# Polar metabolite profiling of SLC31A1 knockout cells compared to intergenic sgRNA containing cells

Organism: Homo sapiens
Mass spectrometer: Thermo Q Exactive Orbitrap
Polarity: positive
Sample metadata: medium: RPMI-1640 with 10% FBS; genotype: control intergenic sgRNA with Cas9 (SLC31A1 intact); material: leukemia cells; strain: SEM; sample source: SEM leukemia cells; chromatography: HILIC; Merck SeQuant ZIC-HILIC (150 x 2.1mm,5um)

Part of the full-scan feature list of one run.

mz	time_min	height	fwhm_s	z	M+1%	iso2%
120.044	7.46	2.0e6	13	-	-	-
116.077	7.46	8.1e5	13	-	-	-
354.201	7.46	2.6e5	16	-	-	-
219.019	7.46	2.6e5	10	-	-	-
381.136	7.46	2.3e5	13	-	-	-
129.066	7.48	1.8e6	12	-	-	-
241.154	7.48	1.1e6	15	-	-	-
191.164	7.48	2.6e5	104	-	-	-
164.067	7.48	2.2e5	23	-	-	-
161.071	7.50	7.5e5	12	-	-	-
148.039	7.50	3.7e5	10	-	-	-
211.071	7.54	1.0e6	28	-	-	-
184.128	7.54	4.2e5	15	-	-	-
95.024	7.56	9.1e5	9	-	-	-
189.123	7.56	6.0e5	9	-	-	-
271.042	7.56	5.0e5	10	-	-	-
119.081	7.56	4.7e5	21	-	-	-
262.139	7.56	3.0e5	20	-	-	-
248.089	7.56	2.9e5	12	-	-	-
250.051	7.56	2.8e5	45	-	-	-
172.108	7.56	2.4e5	18	-	-	-
148.060	7.57	1.9e6	13	-	-	-
202.082	7.57	7.2e5	9	-	-	-
196.072	7.57	4.9e5	10	-	-	-
249.060	7.57	4.6e5	14	-	-	-
228.098	7.57	2.8e5	16	-	-	-
265.103	7.57	2.2e5	7	-	-	-
237.109	7.57	2.2e5	10	-	-	-
266.087	7.59	1.6e6	15	1	9	-
230.186	7.59	1.3e6	18	1	15	-
203.055	7.59	1.3e6	17	-	-	-
155.107	7.59	3.7e5	55	-	-	-
212.084	7.59	3.4e5	10	-	-	-
261.071	7.59	3.4e5	14	-	-	-
143.053	7.59	2.9e5	17	-	-	-
312.070	7.59	2.2e5	12	-	-	-
269.113	7.61	1.9e6	22	1	16	-
142.096	7.61	5.3e5	10	-	-	-
144.096	7.61	5.1e5	11	-	-	-
371.108	7.61	3.0e5	20	-	-	-
133.069	7.61	2.8e5	22	-	-	-
123.044	7.63	1.7e6	13	1	11	-
152.047	7.63	1.5e6	560	-	-	-
156.074	7.63	1.5e6	11	-	-	-
188.101	7.63	1.4e6	13	-	-	-
147.044	7.63	9.7e5	10	-	-	-
119.049	7.63	9.7e5	13	-	-	-
151.050	7.63	9.0e5	13	-	-	-
359.108	7.63	8.9e5	15	-	-	-
118.065	7.63	3.9e5	17	-	-	-
188.068	7.63	3.2e5	9	-	-	-
129.092	7.63	2.9e5	9	-	-	-
229.154	7.63	2.9e5	9	-	-	-
127.076	7.65	1.8e6	11	-	-	-
170.092	7.65	1.4e6	18	-	-	-
194.056	7.65	1.1e6	13	-	-	-
109.101	7.65	2.4e5	29	-	-	-
663.452	7.65	2.2e5	25	-	-	-
192.077	7.67	5.7e5	11	-	-	-
173.081	7.67	5.0e5	16	-	-	-
243.028	7.67	4.8e5	14	-	-	-
217.118	7.67	4.2e5	31	-	-	-
220.101	7.67	2.7e5	14	-	-	-
178.050	7.69	4.2e5	14	-	-	-
263.087	7.69	3.0e5	18	-	-	-
132.102	7.69	2.2e5	15	-	-	-
197.092	7.71	8.8e5	13	-	-	-
238.073	7.71	8.2e5	15	-	-	-
341.097	7.71	5.2e5	13	-	-	-
255.016	7.71	3.2e5	8	-	-	-
276.998	7.71	2.9e5	9	-	-	-
344.133	7.71	2.8e5	16	-	-	-
400.243	7.71	2.6e5	26	-	-	-
239.055	7.71	2.2e5	11	-	-	-
189.077	7.73	1.1e6	11	-	-	-
163.006	7.73	7.3e5	11	-	-	-
254.033	7.73	6.5e5	9	-	-	-
130.159	7.73	5.1e5	122	-	-	-
189.075	7.73	4.7e5	15	-	-	-
258.988	7.73	4.3e5	10	-	-	-
171.068	7.73	3.3e5	7	-	-	-
209.011	7.73	2.7e5	10	-	-	-
189.101	7.73	2.2e5	9	-	-	-
305.086	7.75	5.0e5	32	-	-	-
329.134	7.75	4.6e5	13	-	-	-
170.081	7.75	3.3e5	26	-	-	-
209.092	7.77	7.6e5	13	-	-	-
269.076	7.77	7.0e5	38	-	-	-
240.050	7.77	3.3e5	33	-	-	-
303.099	7.77	3.1e5	7	-	-	-
400.174	7.77	3.0e5	8	-	-	-
216.050	7.77	2.4e5	16	-	-	-
312.108	7.77	2.2e5	15	-	-	-
124.063	7.78	1.1e6	14	-	-	-
190.084	7.78	1.1e6	13	-	-	-
347.096	7.78	4.1e5	17	-	-	-
309.071	7.78	2.3e5	15	-	-	-
172.073	7.80	3.3e5	13	-	-	-
218.079	7.80	3.1e5	11	-	-	-
293.106	7.82	8.1e5	28	-	-	-
267.064	7.82	3.4e5	6	-	-	-
197.056	7.82	2.4e5	25	-	-	-
357.129	7.84	2.8e5	56	-	-	-
142.086	7.84	2.6e5	22	-	-	-
104.034	7.84	2.5e5	14	-	-	-
235.129	7.84	2.3e5	14	-	-	-
302.086	7.86	1.9e6	24	-	-	-
248.113	7.86	1.3e6	24	-	-	-
174.040	7.86	1.3e6	22	-	-	-
137.071	7.86	7.6e5	24	-	-	-
415.134	7.86	5.9e5	24	-	-	-
212.103	7.86	3.7e5	33	-	-	-
157.033	7.86	3.1e5	25	-	-	-
277.199	7.86	2.4e5	33	-	-	-
251.066	7.86	2.4e5	15	-	-	-
118.050	7.86	2.3e5	33	-	-	-
413.139	7.88	5.6e5	10	-	-	-
227.066	7.88	5.2e5	16	-	-	-
160.133	7.88	4.2e5	7	-	-	-
402.102	7.88	3.3e5	36	-	-	-
246.001	7.88	2.5e5	16	-	-	-
355.063	7.88	2.4e5	11	-	-	-
136.060	7.88	2.3e5	15	-	-	-
208.045	7.90	1.8e6	31	-	-	-
112.039	7.90	1.3e6	30	-	-	-
296.097	7.90	6.3e5	22	-	-	-
316.064	7.90	5.9e5	13	-	-	-
138.076	7.90	5.5e5	28	-	-	-
212.085	7.90	5.3e5	43	-	-	-
258.108	7.90	5.0e5	13	-	-	-
110.024	7.90	5.0e5	28	-	-	-
200.067	7.90	3.9e5	10	-	-	-
228.098	7.90	3.6e5	11	-	-	-
263.076	7.90	2.9e5	45	-	-	-
245.065	7.90	2.6e5	11	-	-	-
237.108	7.90	2.3e5	13	-	-	-
434.128	7.90	2.3e5	25	-	-	-
212.177	7.90	2.2e5	23	-	-	-
216.047	7.92	1.6e6	10	-	-	-
318.080	7.92	1.5e6	17	-	-	-
389.118	7.92	7.4e5	16	-	-	-
403.084	7.92	6.6e5	17	-	-	-
212.087	7.92	4.5e5	17	-	-	-
236.014	7.92	4.4e5	26	-	-	-
398.129	7.92	4.4e5	32	-	-	-
277.111	7.92	3.3e5	28	-	-	-
334.053	7.92	3.1e5	7	-	-	-
378.139	7.92	3.0e5	30	-	-	-
303.090	7.92	3.0e5	14	-	-	-
276.118	7.92	2.9e5	20	-	-	-
396.150	7.92	2.8e5	24	-	-	-
285.071	7.92	2.8e5	20	-	-	-
105.074	7.92	2.7e5	25	-	-	-
317.097	7.92	2.5e5	24	-	-	-
177.087	7.94	1.3e6	14	-	-	-
272.113	7.94	3.0e5	20	-	-	-
302.134	7.94	2.8e5	13	-	-	-
242.102	7.94	2.8e5	6	-	-	-
354.139	7.94	2.5e5	13	-	-	-
148.060	7.96	1.9e6	16	-	-	-
158.081	7.96	1.2e6	21	-	-	-
147.029	7.96	8.0e5	25	-	-	-
144.102	7.96	6.1e5	10	-	-	-
318.129	7.96	6.1e5	13	-	-	-
224.103	7.96	5.4e5	13	-	-	-
267.119	7.96	4.3e5	11	-	-	-
142.134	7.96	4.0e5	54	-	-	-
162.040	7.96	4.0e5	34	-	-	-
273.058	7.96	3.4e5	20	-	-	-
335.116	7.96	3.4e5	20	-	-	-
134.081	7.96	3.2e5	22	-	-	-
135.102	7.96	2.3e5	9	-	-	-
190.035	7.98	1.1e6	26	-	-	-
237.080	7.98	7.3e5	12	-	-	-
172.024	7.98	6.8e5	16	-	-	-
264.071	7.98	3.7e5	28	-	-	-
390.102	7.98	2.9e5	37	-	-	-
268.093	7.98	2.8e5	7	-	-	-
303.069	7.98	2.3e5	20	-	-	-
212.013	7.98	2.2e5	36	-	-	-
165.066	8.00	7.8e5	13	-	-	-
193.061	8.00	7.1e5	12	-	-	-
277.089	8.00	3.0e5	10	-	-	-
152.034	8.00	2.9e5	24	-	-	-
286.053	8.00	2.4e5	6	-	-	-
221.085	8.01	1.1e6	20	-	-	-
176.055	8.01	1.0e6	14	-	-	-
200.103	8.01	7.7e5	20	-	-	-
213.094	8.01	4.0e5	32	-	-	-
232.129	8.01	3.0e5	22	-	-	-
312.092	8.01	3.0e5	22	-	-	-
166.097	8.01	3.0e5	10	-	-	-
143.053	8.01	2.9e5	16	-	-	-
232.101	8.01	2.5e5	14	-	-	-
258.059	8.03	1.2e6	15	-	-	-
140.071	8.03	5.6e5	25	-	-	-
212.105	8.03	5.3e5	41	-	-	-
317.047	8.03	5.1e5	13	-	-	-
345.092	8.03	5.1e5	17	-	-	-
250.051	8.03	3.6e5	23	-	-	-
438.123	8.03	2.9e5	23	-	-	-
288.119	8.03	2.6e5	33	-	-	-
282.097	8.03	2.4e5	25	-	-	-
375.139	8.03	2.3e5	7	-	-	-
218.066	8.05	1.4e6	20	-	-	-
188.055	8.05	8.2e5	23	-	-	-
240.107	8.05	4.1e5	32	-	-	-
166.071	8.05	3.7e5	13	-	-	-
332.108	8.05	3.2e5	12	-	-	-
178.050	8.05	3.0e5	17	-	-	-
340.123	8.05	3.0e5	30	-	-	-
281.076	8.05	2.9e5	32	-	-	-
324.109	8.05	2.7e5	9	-	-	-
245.065	8.05	2.5e5	6	-	-	-
760.581	8.05	2.3e5	39	-	-	-
215.052	8.07	1.2e6	10	-	-	-
287.076	8.07	1.2e6	18	-	-	-
239.102	8.07	1.1e6	20	-	-	-
199.108	8.07	7.3e5	15	-	-	-
385.128	8.07	6.6e5	12	-	-	-
266.066	8.07	5.5e5	13	-	-	-
195.038	8.07	5.5e5	10	-	-	-
386.995	8.07	5.0e5	13	-	-	-
143.045	8.07	3.7e5	8	-	-	-
346.124	8.07	3.5e5	28	-	-	-
335.108	8.07	3.4e5	10	-	-	-
416.118	8.07	2.9e5	39	-	-	-
261.059	8.07	2.6e5	21	-	-	-
255.097	8.09	2.2e6	20	1	13	-
308.097	8.09	1.3e6	24	-	-	-
426.987	8.09	6.2e5	12	-	-	-
810.131	8.09	5.8e5	10	-	-	-
263.087	8.09	4.1e5	17	-	-	-
293.134	8.09	3.5e5	52	-	-	-
327.008	8.09	3.4e5	121	-	-	-
247.100	8.09	3.2e5	47	-	-	-
349.123	8.09	3.1e5	14	-	-	-
213.123	8.09	3.0e5	51	-	-	-
373.074	8.09	2.8e5	37	-	-	-
295.057	8.09	2.6e5	30	-	-	-
256.092	8.09	2.4e5	20	-	-	-
188.103	8.11	1.6e6	20	-	-	-
422.032	8.11	1.6e6	13	-	-	-
206.066	8.11	1.5e6	16	-	-	-
146.045	8.11	5.5e5	18	-	-	-
236.113	8.11	3.0e5	36	-	-	-
366.102	8.11	3.0e5	24	-	-	-
354.081	8.11	2.3e5	7	-	-	-
387.139	8.11	2.2e5	36	-	-	-
302.097	8.13	4.8e5	16	-	-	-
306.074	8.13	3.9e5	16	-	-	-
215.094	8.13	3.3e5	47	-	-	-
396.113	8.13	3.1e5	32	-	-	-
412.144	8.13	2.9e5	10	-	-	-
408.113	8.13	2.7e5	16	-	-	-
125.035	8.13	2.6e5	8	-	-	-
161.056	8.15	4.0e5	9	-	-	-
278.027	8.15	3.8e5	10	-	-	-
262.032	8.15	3.5e5	6	-	-	-
173.092	8.17	1.6e6	17	-	-	-
294.054	8.17	1.5e6	226	-	-	-
210.097	8.17	4.6e5	52	-	-	-
265.082	8.17	3.2e5	44	-	-	-
295.121	8.17	3.0e5	18	-	-	-
206.056	8.19	6.5e5	13	-	-	-
230.102	8.19	5.0e5	38	-	-	-
212.106	8.19	4.4e5	5	-	-	-
148.097	8.19	4.1e5	13	-	-	-
239.055	8.21	3.6e5	28	-	-	-
244.129	8.23	6.7e5	11	-	-	-
307.039	8.23	4.1e5	7	-	-	-
292.122	8.23	3.5e5	17	-	-	-
320.134	8.23	3.3e5	15	-	-	-
74.024	8.24	6.0e5	11	-	-	-
241.022	8.24	4.3e5	6	-	-	-
75.026	8.24	2.8e5	10	-	-	-
130.086	8.24	2.5e5	11	-	-	-
167.056	8.26	1.8e6	14	-	-	-
154.044	8.26	8.3e5	15	-	-	-
343.113	8.26	7.3e5	36	-	-	-
236.150	8.26	5.1e5	14	-	-	-
375.083	8.26	4.3e5	7	-	-	-
950.932	8.26	4.1e5	11	-	-	-
413.110	8.26	3.9e5	6	-	-	-
194.045	8.26	2.3e5	11	-	-	-
185.047	8.28	1.5e6	13	-	-	-
202.988	8.28	1.0e6	10	-	-	-
127.039	8.28	9.0e5	17	-	-	-
168.042	8.28	7.8e5	13	-	-	-
181.058	8.28	7.1e5	8	-	-	-
184.988	8.28	5.8e5	14	-	-	-
203.082	8.28	4.6e5	10	-	-	-
175.060	8.28	3.8e5	14	-	-	-
166.987	8.28	3.2e5	8	-	-	-
167.036	8.28	2.9e5	11	-	-	-
136.992	8.28	2.5e5	9	-	-	-
243.047	8.30	2.1e6	17	-	-	-
186.053	8.30	1.6e6	13	-	-	-
373.123	8.30	1.1e6	32	-	-	-
111.055	8.30	9.5e5	16	-	-	-
208.072	8.30	8.3e5	13	-	-	-
250.071	8.30	7.8e5	11	-	-	-
218.102	8.30	7.6e5	42	-	-	-
305.134	8.30	7.6e5	13	-	-	-
297.108	8.30	5.7e5	42	-	-	-
145.069	8.30	4.7e5	38	-	-	-
108.031	8.30	3.6e5	11	-	-	-
237.108	8.30	2.4e5	9	-	-	-
232.101	8.30	2.4e5	9	-	-	-
303.118	8.32	1.8e6	19	1	21	-
221.065	8.32	1.5e6	14	-	-	-
170.129	8.32	9.9e5	22	-	-	-
127.050	8.32	9.8e5	13	-	-	-
81.045	8.32	7.2e5	16	-	-	-
194.118	8.32	7.2e5	160	-	-	-
138.032	8.32	6.0e5	11	-	-	-
178.061	8.32	4.6e5	10	-	-	-
95.024	8.32	3.8e5	8	-	-	-
326.087	8.34	1.0e6	24	-	-	-
330.118	8.34	3.8e5	70	-	-	-
178.123	8.34	3.7e5	62	-	-	-
118.050	8.34	3.6e5	31	-	-	-
124.059	8.34	3.6e5	13	-	-	-
150.055	8.34	3.2e5	21	-	-	-
317.134	8.34	3.0e5	39	-	-	-
271.092	8.36	1.6e6	54	-	-	-
180.087	8.36	1.3e6	13	-	-	-
347.088	8.36	7.7e5	16	-	-	-
319.113	8.36	6.7e5	63	-	-	-
178.050	8.36	5.6e5	10	-	-	-
247.129	8.36	3.8e5	17	-	-	-
951.041	8.36	3.7e5	13	-	-	-
191.082	8.36	3.5e5	9	-	-	-
384.092	8.36	3.3e5	45	-	-	-
104.034	8.36	3.3e5	9	-	-	-
197.056	8.36	3.1e5	28	-	-	-
106.086	8.38	1.4e6	22	-	-	-
344.098	8.38	9.1e5	31	-	-	-
151.050	8.38	7.4e5	14	-	-	-
305.097	8.38	7.0e5	14	-	-	-
306.014	8.38	5.4e5	13	-	-	-
85.028	8.38	4.9e5	37	-	-	-
209.092	8.38	4.6e5	10	-	-	-
371.108	8.38	3.9e5	16	-	-	-
319.102	8.38	3.4e5	19	-	-	-
401.118	8.38	3.3e5	18	-	-	-
274.111	8.38	3.1e5	21	-	-	-
332.097	8.40	1.4e6	36	-	-	-
175.071	8.40	8.2e5	29	-	-	-
342.048	8.40	5.9e5	10	-	-	-
307.113	8.40	5.7e5	21	-	-	-
464.139	8.40	2.6e5	9	-	-	-
167.034	8.40	2.6e5	13	-	-	-
436.144	8.40	2.4e5	9	-	-	-
362.108	8.42	1.2e6	28	-	-	-
300.071	8.42	1.1e6	14	-	-	-
189.037	8.42	9.4e5	9	-	-	-
164.055	8.42	8.3e5	13	-	-	-
333.081	8.42	6.9e5	21	-	-	-
173.021	8.42	6.5e5	8	-	-	-
269.039	8.42	6.1e5	9	-	-	-
262.049	8.42	5.6e5	8	-	-	-
344.064	8.42	5.1e5	6	-	-	-
299.123	8.42	5.1e5	21	-	-	-
360.092	8.42	5.1e5	32	-	-	-
386.107	8.42	4.5e5	31	-	-	-
98.984	8.42	4.3e5	9	-	-	-
388.123	8.42	4.3e5	60	-	-	-
326.107	8.42	4.2e5	32	-	-	-
168.029	8.42	2.5e5	8	-	-	-
273.072	8.42	2.5e5	11	-	-	-
366.102	8.42	2.2e5	21	-	-	-
218.066	8.44	1.5e6	11	-	-	-
245.077	8.44	1.5e6	14	-	-	-
284.076	8.44	1.2e6	63	-	-	-
328.103	8.44	1.1e6	15	-	-	-
315.080	8.44	7.5e5	21	-	-	-
398.071	8.44	7.3e5	10	-	-	-
273.080	8.44	6.8e5	48	-	-	-
193.082	8.44	5.9e5	14	-	-	-
217.090	8.44	4.9e5	29	-	-	-
217.071	8.44	4.8e5	15	-	-	-
96.044	8.44	4.8e5	24	-	-	-
438.123	8.44	3.1e5	14	-	-	-
172.024	8.44	3.0e5	7	-	-	-
304.066	8.45	1.0e6	10	-	-	-
268.045	8.45	1.0e6	9	-	-	-
183.040	8.45	9.0e5	11	-	-	-
374.108	8.45	8.6e5	31	-	-	-
281.067	8.45	8.1e5	11	-	-	-
279.118	8.45	6.5e5	29	-	-	-
348.092	8.45	6.1e5	37	-	-	-
335.108	8.45	5.2e5	25	-	-	-
227.055	8.45	4.9e5	28	-	-	-
157.032	8.45	4.8e5	23	-	-	-
406.134	8.45	4.7e5	37	-	-	-
297.027	8.45	4.7e5	9	-	-	-
218.079	8.45	4.1e5	7	-	-	-
327.118	8.45	4.0e5	48	-	-	-
312.071	8.45	4.0e5	61	-	-	-
